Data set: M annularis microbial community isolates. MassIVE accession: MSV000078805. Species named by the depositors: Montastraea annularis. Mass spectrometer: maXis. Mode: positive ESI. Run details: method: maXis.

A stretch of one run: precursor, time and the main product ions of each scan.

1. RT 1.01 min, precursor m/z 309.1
{134.4, 42};{140.4, 216};{153.2, 104};{159.0, 95};{169.0, 133};{172.9, 145};{207.6, 58};{222.9, 108};{227.0, 187};{240.9, 125};{242.9, 187};{250.1, 129};{258.8, 137};{290.9, 166};{307.2, 145};{307.2, 145};{309.1, 1000}

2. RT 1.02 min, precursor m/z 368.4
{215.9, 319};{218.9, 356};{255.9, 374};{264.0, 337};{277.1, 319};{284.9, 374};{285.0, 294};{290.9, 362};{291.4, 386};{296.9, 417};{298.9, 534};{301.7, 313};{316.9, 374};{320.9, 313};{321.1, 1000};{327.9, 307};{330.0, 331};{334.9, 350};{344.9, 350};{348.9, 319};{350.9, 325};{353.3, 301}

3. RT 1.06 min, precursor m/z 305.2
{124.4, 85};{155.0, 82};{192.1, 64};{202.9, 63};{208.4, 68};{222.9, 82};{224.9, 64};{240.9, 67};{242.9, 77};{245.9, 81};{247.1, 64};{247.8, 65};{254.4, 77};{261.6, 65};{262.2, 65};{263.9, 283};{269.9, 67};{281.5, 64};{284.9, 67};{284.9, 67};{289.1, 64};{305.2, 1000}

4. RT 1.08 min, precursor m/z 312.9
{216.9, 197};{230.9, 186};{246.9, 193};{258.9, 547};{259.0, 186};{264.4, 207};{264.9, 203};{264.9, 295};{270.4, 186};{270.9, 340};{273.9, 232};{276.9, 1000};{277.9, 211};{278.9, 260};{289.9, 207};{291.9, 193};{294.9, 912};{295.9, 414};{296.9, 232};{300.4, 256};{311.0, 200};{312.9, 495}

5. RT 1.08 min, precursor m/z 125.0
{107.0, 424};{115.9, 76};{123.1, 220};{125.0, 1000}

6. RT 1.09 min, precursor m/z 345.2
{105.1, 137};{137.8, 124};{210.6, 142};{230.5, 140};{265.1, 156};{269.9, 127};{283.0, 129};{288.9, 108};{291.4, 121};{302.2, 116};{305.9, 127};{306.9, 148};{313.9, 135};{314.9, 164};{321.4, 135};{325.0, 111};{327.3, 132};{327.9, 145};{329.9, 140};{334.9, 111};{345.1, 145};{345.2, 1000}

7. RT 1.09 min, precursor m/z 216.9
{98.0, 211};{108.9, 194};{115.0, 211};{128.0, 194};{140.9, 207};{158.9, 207};{160.1, 194};{171.0, 263};{173.4, 194};{175.0, 254};{175.0, 241};{175.5, 220};{182.9, 1000};{184.9, 198};{191.9, 207};{194.9, 203};{198.0, 246};{198.4, 241};{200.9, 366};{201.9, 246};{205.9, 297};{215.1, 246}

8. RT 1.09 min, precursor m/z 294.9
{164.1, 482};{193.0, 447};{193.3, 465};{195.9, 518};{207.9, 456};{230.9, 500};{235.0, 500};{245.9, 526};{248.6, 526};{251.5, 491};{252.9, 456};{253.0, 447};{254.1, 535};{255.0, 456};{258.9, 447};{260.9, 886};{263.1, 447};{264.9, 482};{269.9, 491};{278.9, 579};{286.0, 465};{294.9, 1000}

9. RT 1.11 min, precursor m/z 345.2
{143.1, 222};{212.1, 288};{245.9, 227};{283.1, 424};{283.3, 227};{289.4, 344};{290.9, 298};{299.4, 268};{301.4, 323};{304.9, 222};{305.4, 308};{306.9, 237};{317.8, 237};{322.9, 242};{323.0, 318};{325.0, 273};{325.1, 232};{328.4, 303};{331.9, 283};{334.9, 222};{338.0, 237};{345.2, 1000}

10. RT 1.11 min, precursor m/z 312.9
{159.1, 186};{170.0, 186};{183.0, 170};{213.1, 173};{218.9, 173};{222.9, 177};{224.4, 173};{233.9, 193};{251.9, 196};{252.4, 196};{258.9, 268};{270.9, 199};{276.9, 1000};{277.9, 245};{278.9, 225};{294.9, 938};{295.9, 337};{295.9, 177};{299.9, 196};{299.9, 203};{310.9, 190};{312.9, 836}

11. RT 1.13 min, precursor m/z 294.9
{118.9, 438};{174.5, 533};{182.9, 533};{215.4, 514};{229.1, 533};{230.9, 533};{234.3, 486};{235.0, 562};{236.1, 467};{242.9, 571};{253.9, 448};{257.1, 457};{258.0, 448};{261.9, 505};{268.9, 457};{269.0, 533};{269.9, 810};{270.9, 495};{272.1, 638};{272.4, 448};{274.9, 457};{294.9, 1000}

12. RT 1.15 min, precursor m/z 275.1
{131.4, 175};{134.9, 191};{180.9, 274};{194.9, 198};{198.9, 844};{200.0, 204};{207.4, 178};{216.9, 771};{222.4, 185};{226.9, 207};{230.5, 188};{230.9, 408};{231.8, 182};{233.9, 194};{235.0, 793};{237.1, 210};{242.5, 178};{253.0, 379};{258.0, 255};{260.9, 220};{261.9, 210};{275.1, 1000}

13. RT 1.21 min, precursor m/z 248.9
{131.0, 608};{134.0, 526};{151.3, 619};{158.9, 454};{172.1, 474};{177.9, 454};{182.9, 619};{185.6, 670};{194.9, 464};{199.9, 495};{200.9, 1000};{201.4, 598};{207.0, 526};{209.0, 557};{214.9, 536};{215.9, 526};{223.9, 577};{230.9, 855};{232.9, 495};{235.0, 536};{243.4, 464};{248.9, 619}

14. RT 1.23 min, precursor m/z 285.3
{152.1, 556};{156.4, 556};{191.9, 578};{219.5, 556};{222.9, 567};{223.4, 589};{225.1, 544};{230.9, 567};{233.9, 1000};{234.4, 789};{242.3, 611};{249.4, 711};{249.6, 578};{251.9, 611};{260.9, 589};{261.9, 689};{262.0, 667};{268.4, 745};{268.9, 611};{269.0, 556};{269.9, 855};{271.4, 556}

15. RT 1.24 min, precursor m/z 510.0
{164.3, 428};{189.1, 428};{194.9, 459};{235.1, 500};{263.9, 479};{321.9, 510};{363.8, 500};{411.9, 490};{412.8, 479};{426.8, 449};{441.3, 541};{462.8, 479};{464.4, 449};{464.8, 541};{465.8, 510};{468.2, 469};{468.9, 439};{476.8, 439};{478.8, 449};{492.8, 1000};{496.8, 449};{498.5, 500}

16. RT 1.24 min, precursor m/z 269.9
{99.0, 546};{149.0, 577};{157.0, 526};{181.0, 485};{181.0, 516};{186.9, 505};{191.0, 577};{192.5, 567};{199.0, 598};{200.9, 485};{212.9, 1000};{214.9, 516};{229.0, 546};{230.4, 608};{230.9, 526};{232.9, 516};{240.4, 505};{248.9, 526};{254.2, 557};{257.5, 495};{267.4, 639};{269.9, 814}

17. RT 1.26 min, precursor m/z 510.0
{147.6, 441};{198.0, 559};{221.1, 613};{337.2, 441};{338.5, 430};{396.5, 548};{413.3, 495};{422.8, 484};{424.3, 473};{441.8, 473};{446.8, 602};{447.9, 602};{466.9, 1000};{468.2, 527};{471.8, 441};{472.3, 462};{474.8, 796};{477.8, 516};{478.1, 581};{487.2, 495};{492.8, 505};{507.3, 559}

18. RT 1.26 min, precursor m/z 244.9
{104.1, 427};{144.0, 403};{152.0, 371};{171.1, 444};{180.4, 363};{182.9, 363};{189.1, 411};{191.6, 468};{196.4, 387};{200.6, 516};{203.9, 436};{205.9, 395};{226.0, 395};{226.6, 371};{226.9, 395};{230.9, 395};{231.4, 403};{232.8, 484};{233.1, 460};{234.9, 371};{239.9, 484};{244.9, 1000}

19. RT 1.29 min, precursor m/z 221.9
{109.0, 440};{121.6, 483};{122.8, 535};{140.9, 431};{157.0, 422};{159.0, 422};{161.9, 595};{162.9, 1000};{164.0, 405};{177.0, 466};{181.0, 733};{182.5, 561};{184.4, 414};{186.4, 396};{187.6, 431};{197.9, 396};{198.1, 457};{199.0, 396};{199.9, 431};{200.5, 466};{217.9, 466};{217.9, 483}

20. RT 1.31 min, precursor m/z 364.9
{119.0, 561};{228.6, 604};{244.7, 670};{299.9, 615};{300.1, 549};{305.9, 769};{308.4, 571};{318.9, 1000};{319.9, 648};{321.1, 637};{321.4, 571};{321.9, 539};{322.9, 561};{328.4, 648};{336.1, 571};{339.4, 670};{346.9, 670};{349.1, 583};{350.4, 571};{353.9, 769};{363.2, 714};{365.3, 593}

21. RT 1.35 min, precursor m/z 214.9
{115.5, 394};{116.9, 346};{134.0, 346};{135.0, 527};{153.0, 394};{153.0, 378};{171.0, 409};{173.9, 449};{174.0, 441};{174.9, 488};{175.4, 378};{180.1, 370};{182.6, 449};{185.0, 527};{191.9, 409};{192.4, 402};{194.0, 370};{198.9, 465};{201.0, 1000};{205.5, 386};{210.0, 725};{213.0, 527}

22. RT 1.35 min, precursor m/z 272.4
{189.4, 281};{190.9, 268};{191.9, 232};{196.9, 250};{213.9, 232};{214.9, 402};{215.4, 250};{224.9, 241};{227.3, 232};{230.9, 241};{232.9, 969};{235.0, 1000};{242.4, 250};{248.9, 259};{248.9, 290};{253.0, 228};{254.1, 237};{254.4, 259};{258.0, 460};{260.9, 616};{261.1, 254};{269.9, 228}

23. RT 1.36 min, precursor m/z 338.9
{167.1, 479};{215.0, 561};{224.9, 541};{242.9, 551};{269.2, 531};{269.9, 1000};{272.4, 479};{272.9, 500};{281.1, 663};{286.9, 479};{290.9, 918};{292.9, 602};{293.9, 561};{295.2, 551};{300.0, 612};{300.9, 551};{302.4, 510};{303.9, 500};{309.4, 531};{314.4, 510};{315.9, 582};{318.9, 500}

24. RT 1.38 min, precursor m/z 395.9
{102.1, 558};{198.9, 539};{281.4, 510};{300.9, 769};{302.9, 471};{309.9, 558};{319.9, 490};{324.9, 500};{327.2, 644};{327.8, 500};{336.9, 615};{345.2, 711};{346.9, 865};{348.5, 519};{348.6, 586};{349.4, 596};{354.9, 1000};{357.9, 490};{359.4, 481};{359.9, 471};{377.5, 586};{377.9, 827}

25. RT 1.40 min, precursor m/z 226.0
{139.0, 160};{140.0, 123};{161.9, 116};{167.0, 132};{169.0, 136};{171.0, 118};{172.0, 127};{174.9, 118};{175.0, 138};{179.9, 125};{182.9, 140};{184.0, 123};{185.0, 1000};{190.6, 121};{196.9, 129};{201.0, 114};{205.0, 116};{206.4, 125};{208.0, 193};{210.9, 136};{221.5, 123};{226.0, 193}

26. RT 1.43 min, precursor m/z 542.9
{314.9, 347};{339.4, 389};{368.9, 293};{395.5, 335};{410.8, 407};{428.8, 365};{446.9, 419};{447.9, 587};{449.2, 377};{464.9, 1000};{465.0, 305};{475.9, 377};{478.8, 299};{480.5, 419};{493.1, 341};{498.5, 587};{498.7, 365};{507.3, 407};{507.5, 305};{518.8, 353};{519.0, 305};{523.8, 299}

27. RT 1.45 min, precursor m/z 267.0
{134.9, 471};{167.0, 529};{170.9, 461};{180.1, 441};{190.9, 598};{194.9, 461};{203.1, 529};{211.5, 598};{214.1, 520};{215.4, 529};{228.9, 520};{230.9, 647};{233.0, 451};{235.5, 500};{240.4, 510};{243.8, 539};{245.4, 618};{252.6, 520};{253.9, 1000};{262.4, 461};{265.1, 471};{267.1, 520}

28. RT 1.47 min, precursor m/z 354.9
{173.0, 556};{185.9, 444};{194.9, 639};{196.9, 556};{208.2, 426};{215.9, 472};{230.9, 639};{251.9, 509};{254.9, 491};{258.8, 509};{282.9, 435};{297.9, 1000};{305.6, 481};{306.4, 694};{316.9, 435};{317.9, 602};{328.1, 528};{329.9, 454};{330.9, 481};{334.9, 435};{336.9, 454};{353.1, 463}

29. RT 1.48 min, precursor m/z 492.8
{166.4, 615};{185.0, 527};{312.6, 539};{345.4, 604};{350.9, 659};{376.5, 648};{378.9, 868};{390.9, 593};{391.8, 725};{396.9, 593};{414.9, 561};{416.9, 571};{417.9, 637};{421.5, 583};{424.8, 670};{425.0, 637};{430.9, 1000};{431.8, 571};{436.8, 791};{441.8, 714};{442.3, 703};{462.6, 670}

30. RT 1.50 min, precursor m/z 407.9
{136.3, 788};{193.0, 623};{224.9, 565};{232.9, 1000};{284.9, 588};{302.9, 635};{305.8, 706};{318.2, 729};{319.8, 765};{322.8, 788};{336.9, 647};{342.2, 623};{352.8, 647};{361.4, 788};{361.6, 635};{362.5, 623};{368.2, 588};{370.9, 682};{376.9, 729};{382.9, 812};{389.2, 706};{394.8, 612}

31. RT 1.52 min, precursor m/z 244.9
{155.9, 598};{171.1, 514};{182.6, 617};{182.9, 607};{184.9, 514};{188.9, 551};{195.0, 542};{195.9, 505};{198.0, 486};{200.9, 570};{203.4, 514};{203.9, 523};{209.1, 542};{212.9, 822};{220.0, 561};{222.9, 495};{223.5, 533};{225.4, 514};{230.9, 1000};{234.9, 738};{235.7, 561};{244.9, 589}

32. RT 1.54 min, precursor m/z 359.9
{271.9, 704};{282.4, 541};{287.5, 633};{290.9, 694};{298.4, 623};{299.9, 623};{299.9, 725};{301.0, 541};{301.4, 571};{302.9, 765};{303.4, 571};{315.5, 633};{321.9, 571};{330.4, 561};{333.5, 796};{336.6, 704};{336.9, 602};{336.9, 1000};{337.9, 541};{338.6, 541};{339.9, 959};{343.9, 541}

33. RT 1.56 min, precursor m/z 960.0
{100.1, 224};{244.2, 241};{457.5, 354};{534.7, 241};{618.7, 129};{626.8, 336};{668.6, 414};{784.3, 371};{792.1, 207};{806.2, 319};{842.6, 172};{847.6, 198};{862.8, 207};{865.7, 293};{868.8, 354};{875.1, 336};{883.6, 181};{895.1, 147};{899.0, 319};{913.6, 190};{960.0, 1000};{960.0, 284}

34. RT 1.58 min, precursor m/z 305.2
{194.9, 56};{196.9, 51};{222.9, 51};{226.9, 61};{231.5, 57};{245.4, 57};{245.9, 56};{261.4, 55};{263.9, 66};{264.9, 61};{267.9, 63};{270.9, 53};{271.0, 66};{282.9, 112};{284.4, 55};{284.9, 56};{291.4, 62};{291.9, 62};{300.9, 60};{303.2, 62};{304.8, 53};{305.2, 1000}

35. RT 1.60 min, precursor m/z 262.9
{126.0, 278};{126.5, 287};{169.4, 258};{171.1, 244};{173.5, 273};{180.9, 402};{181.8, 273};{206.9, 254};{212.9, 450};{217.9, 249};{218.9, 249};{220.4, 258};{223.1, 249};{226.9, 297};{237.9, 282};{238.4, 282};{242.9, 254};{244.9, 804};{249.9, 273};{256.0, 249};{260.9, 479};{262.9, 1000}

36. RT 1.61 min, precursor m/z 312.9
{174.9, 250};{212.9, 165};{225.4, 156};{248.9, 229};{258.9, 351};{260.9, 159};{263.9, 168};{270.4, 162};{272.4, 201};{275.9, 162};{276.9, 1000};{277.9, 406};{282.9, 165};{284.9, 174};{289.9, 168};{290.9, 299};{294.9, 948};{296.9, 189};{308.9, 171};{311.3, 171};{312.9, 542};{313.1, 174}

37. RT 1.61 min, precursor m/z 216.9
{140.8, 474};{143.1, 558};{151.1, 484};{155.9, 579};{158.9, 484};{164.5, 495};{172.0, 558};{173.9, 1000};{175.0, 516};{176.0, 537};{182.9, 642};{184.4, 547};{185.0, 516};{191.9, 495};{196.5, 484};{197.0, 537};{198.0, 505};{198.9, 495};{200.9, 516};{201.0, 821};{201.4, 653};{202.9, 621}

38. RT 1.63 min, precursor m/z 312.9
{144.2, 146};{197.9, 141};{234.5, 144};{242.0, 146};{248.9, 165};{258.9, 182};{259.9, 146};{267.8, 160};{269.9, 146};{270.4, 163};{271.9, 157};{272.9, 236};{276.9, 331};{277.9, 328};{279.0, 149};{280.4, 176};{291.4, 141};{294.9, 1000};{295.9, 244};{297.9, 146};{300.4, 146};{313.2, 141}

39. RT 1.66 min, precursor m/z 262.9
{134.0, 401};{134.9, 373};{171.0, 380};{180.9, 944};{195.9, 394};{198.9, 423};{202.1, 458};{216.9, 500};{216.9, 866};{221.9, 373};{227.9, 416};{230.9, 387};{235.0, 873};{235.0, 394};{244.9, 1000};{245.0, 380};{245.9, 704};{246.9, 662};{251.4, 394};{251.9, 373};{253.0, 669};{262.9, 514}

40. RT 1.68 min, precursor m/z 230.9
{140.9, 515};{150.9, 427};{176.9, 476};{178.9, 437};{182.9, 495};{184.1, 524};{186.9, 427};{191.8, 495};{191.9, 1000};{192.0, 612};{194.0, 437};{194.3, 505};{195.0, 485};{196.9, 427};{200.9, 660};{203.0, 495};{205.0, 466};{205.1, 447};{210.0, 767};{214.9, 515};{217.4, 622};{231.2, 543}

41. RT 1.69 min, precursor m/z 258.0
{125.0, 409};{147.6, 416};{176.6, 372};{190.4, 423};{194.9, 445};{195.2, 387};{198.9, 584};{201.9, 401};{212.9, 628};{214.9, 555};{216.9, 606};{218.0, 474};{226.9, 372};{230.9, 701};{232.9, 759};{233.0, 394};{234.9, 1000};{235.9, 496};{237.9, 431};{241.9, 380};{242.9, 409};{253.0, 380}

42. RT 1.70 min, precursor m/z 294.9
{128.8, 577};{197.9, 454};{199.0, 369};{206.9, 500};{226.9, 562};{232.9, 400};{233.1, 392};{235.0, 516};{239.5, 539};{250.4, 392};{250.9, 500};{251.9, 461};{258.9, 423};{263.9, 408};{265.4, 385};{267.4, 408};{269.9, 1000};{275.3, 485};{276.9, 577};{281.9, 385};{282.5, 423};{294.9, 523}

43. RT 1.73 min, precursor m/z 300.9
{97.0, 321};{192.9, 327};{212.9, 1000};{213.9, 333};{217.9, 410};{243.9, 314};{252.9, 346};{261.9, 327};{263.3, 378};{263.4, 346};{266.4, 410};{274.4, 372};{276.9, 314};{280.9, 404};{281.9, 436};{282.4, 455};{283.2, 314};{284.0, 397};{286.4, 378};{293.5, 321};{298.9, 346};{299.3, 321}

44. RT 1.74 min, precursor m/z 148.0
{96.4, 232};{97.0, 238};{105.9, 155};{110.0, 260};{128.5, 44};{130.0, 1000};{131.0, 210};{134.6, 72};{140.7, 188};{143.0, 287};{146.1, 321};{148.0, 221}

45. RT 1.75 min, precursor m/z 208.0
{98.0, 405};{111.0, 355};{128.0, 455};{139.0, 554};{144.0, 331};{147.0, 388};{148.9, 504};{156.9, 529};{164.0, 421};{167.0, 339};{175.0, 355};{176.0, 769};{179.5, 413};{183.9, 413};{185.0, 1000};{187.0, 694};{190.9, 347};{191.9, 380};{193.0, 380};{197.9, 430};{206.0, 438};{208.0, 413}

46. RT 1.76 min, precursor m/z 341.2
{233.9, 851};{242.9, 896};{247.1, 880};{262.9, 746};{270.4, 836};{272.0, 731};{275.9, 761};{279.9, 791};{280.9, 836};{284.4, 746};{288.9, 866};{290.9, 940};{294.9, 776};{297.9, 866};{299.1, 761};{301.9, 1000};{303.9, 821};{306.6, 761};{307.3, 746};{307.9, 836};{314.3, 776};{327.9, 940}

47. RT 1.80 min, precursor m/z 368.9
{142.5, 347};{146.0, 403};{155.3, 368};{211.9, 396};{290.9, 806};{301.1, 361};{301.9, 458};{306.4, 424};{310.9, 333};{314.8, 368};{316.6, 375};{320.4, 375};{321.1, 1000};{323.4, 347};{329.9, 632};{330.9, 375};{335.4, 333};{336.9, 396};{341.9, 444};{343.9, 382};{347.9, 340};{354.8, 438}

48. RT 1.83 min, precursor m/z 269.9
{136.9, 469};{139.5, 441};{156.9, 487};{185.9, 487};{191.9, 631};{194.2, 487};{199.0, 1000};{202.0, 432};{206.4, 441};{212.9, 459};{223.9, 478};{225.9, 585};{225.9, 441};{240.0, 640};{242.9, 504};{246.9, 478};{247.5, 549};{259.5, 441};{261.1, 613};{266.4, 567};{267.9, 469};{269.9, 541}

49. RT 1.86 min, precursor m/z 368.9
{117.2, 430};{193.9, 1000};{223.9, 636};{251.1, 645};{260.9, 551};{279.9, 514};{283.2, 523};{284.9, 439};{289.9, 523};{299.9, 551};{307.9, 580};{321.1, 673};{322.9, 598};{327.9, 533};{329.1, 729};{329.1, 561};{331.9, 514};{335.9, 580};{344.8, 467};{354.9, 888};{362.0, 477};{368.9, 673}

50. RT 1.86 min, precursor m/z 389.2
{204.4, 176};{205.0, 140};{224.4, 170};{260.9, 158};{290.4, 140};{290.9, 179};{293.4, 146};{295.0, 149};{313.9, 176};{320.9, 170};{321.9, 170};{328.9, 200};{329.9, 185};{338.9, 143};{346.9, 188};{350.5, 173};{355.9, 203};{359.8, 146};{359.9, 155};{366.9, 209};{388.9, 143};{389.2, 1000}

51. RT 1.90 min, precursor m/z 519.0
{286.9, 564};{381.1, 468};{381.3, 511};{393.8, 585};{398.8, 489};{411.3, 638};{419.8, 521};{426.8, 840};{431.8, 468};{442.0, 575};{446.8, 500};{450.0, 521};{455.7, 479};{458.2, 489};{460.8, 468};{465.2, 638};{472.8, 468};{494.7, 489};{498.5, 755};{501.2, 617};{507.5, 1000};{510.0, 532}

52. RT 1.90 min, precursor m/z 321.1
{143.8, 491};{220.9, 491};{233.9, 473};{241.9, 491};{243.4, 482};{251.9, 562};{253.5, 581};{255.4, 509};{264.9, 669};{265.0, 482};{266.1, 491};{268.9, 554};{277.9, 473};{278.4, 464};{282.9, 482};{291.4, 536};{296.9, 464};{300.9, 518};{301.4, 634};{301.5, 482};{319.1, 1000};{321.1, 759}

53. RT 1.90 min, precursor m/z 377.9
{158.6, 583};{220.9, 472};{252.9, 500};{280.9, 565};{291.9, 481};{295.9, 500};{303.9, 519};{320.9, 1000};{321.4, 556};{324.9, 528};{329.8, 546};{332.9, 537};{333.3, 963};{337.8, 537};{337.9, 629};{338.9, 565};{347.0, 500};{351.1, 629};{354.5, 583};{354.9, 491};{363.5, 472};{375.9, 472}

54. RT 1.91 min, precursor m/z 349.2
{230.9, 119};{236.0, 117};{240.9, 107};{246.9, 111};{263.4, 115};{264.9, 123};{269.9, 119};{279.4, 117};{283.8, 133};{286.4, 111};{288.2, 111};{307.5, 113};{307.9, 141};{313.5, 119};{313.9, 125};{316.9, 135};{320.9, 113};{328.4, 121};{329.1, 111};{329.4, 113};{330.4, 119};{349.2, 1000}

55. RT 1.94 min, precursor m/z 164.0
{100.9, 197};{108.4, 314};{116.0, 367};{117.0, 266};{121.5, 245};{125.0, 489};{126.0, 218};{130.0, 277};{132.2, 192};{134.0, 947};{134.1, 213};{134.5, 261};{135.0, 314};{143.0, 1000};{144.0, 277};{146.0, 218};{153.1, 255};{154.1, 255};{155.0, 261};{157.0, 277};{158.0, 213};{164.0, 218}

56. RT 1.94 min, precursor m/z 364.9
{136.1, 449};{173.0, 559};{177.6, 500};{207.1, 729};{209.4, 525};{217.0, 466};{218.9, 432};{284.9, 805};{286.4, 432};{289.9, 466};{293.4, 424};{297.9, 424};{300.9, 449};{321.1, 1000};{321.8, 424};{324.1, 466};{327.9, 466};{331.9, 542};{333.9, 602};{336.9, 534};{342.4, 466};{365.2, 652}

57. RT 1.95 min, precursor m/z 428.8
{299.9, 578};{307.3, 678};{311.9, 733};{315.0, 567};{326.5, 667};{330.9, 711};{338.9, 544};{343.9, 611};{346.0, 645};{354.3, 556};{358.9, 1000};{359.2, 678};{359.4, 556};{359.9, 645};{366.9, 544};{368.2, 567};{368.9, 533};{380.9, 611};{387.9, 611};{390.4, 645};{392.9, 544};{401.2, 589}

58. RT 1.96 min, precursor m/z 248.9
{131.0, 356};{146.0, 470};{147.9, 356};{164.5, 342};{173.0, 349};{191.9, 416};{195.0, 349};{200.9, 1000};{202.9, 376};{203.1, 349};{203.9, 329};{206.5, 389};{211.0, 396};{214.9, 369};{224.9, 342};{227.0, 577};{227.1, 356};{227.4, 383};{233.1, 416};{236.4, 416};{238.0, 349};{249.1, 342}

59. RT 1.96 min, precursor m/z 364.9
{113.0, 561};{202.9, 510};{239.9, 561};{263.9, 653};{272.9, 623};{275.8, 500};{289.9, 551};{292.9, 561};{297.9, 521};{300.9, 1000};{302.9, 551};{319.8, 541};{321.1, 949};{321.4, 592};{321.9, 510};{329.9, 521};{338.2, 521};{342.4, 531};{346.8, 582};{347.2, 510};{360.9, 541};{364.7, 490}

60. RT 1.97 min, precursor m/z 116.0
{97.9, 1000}

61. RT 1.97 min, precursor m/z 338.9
{185.0, 549};{212.9, 559};{225.9, 468};{227.9, 541};{243.9, 711};{271.4, 559};{274.4, 468};{276.9, 477};{281.0, 522};{282.6, 486};{289.4, 495};{290.9, 541};{291.9, 486};{294.9, 711};{300.4, 1000};{308.9, 559};{311.9, 459};{316.9, 522};{320.9, 495};{326.0, 549};{336.9, 486};{337.2, 468}

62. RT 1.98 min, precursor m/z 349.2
{122.1, 62};{195.4, 53};{233.4, 53};{250.9, 52};{260.9, 58};{263.9, 55};{269.4, 56};{272.9, 65};{278.9, 67};{293.5, 54};{293.7, 63};{294.6, 71};{299.9, 78};{308.2, 55};{309.4, 55};{312.9, 66};{329.9, 79};{330.4, 102};{330.5, 69};{330.9, 71};{331.4, 58};{349.2, 1000}

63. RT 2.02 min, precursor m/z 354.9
{120.8, 478};{164.2, 391};{186.9, 513};{195.0, 383};{213.6, 426};{222.9, 383};{237.9, 443};{258.5, 391};{258.9, 1000};{268.9, 435};{273.0, 557};{273.7, 383};{274.9, 530};{307.9, 417};{320.9, 409};{323.9, 400};{325.2, 617};{327.6, 530};{335.0, 391};{335.6, 487};{336.0, 487};{341.9, 530}
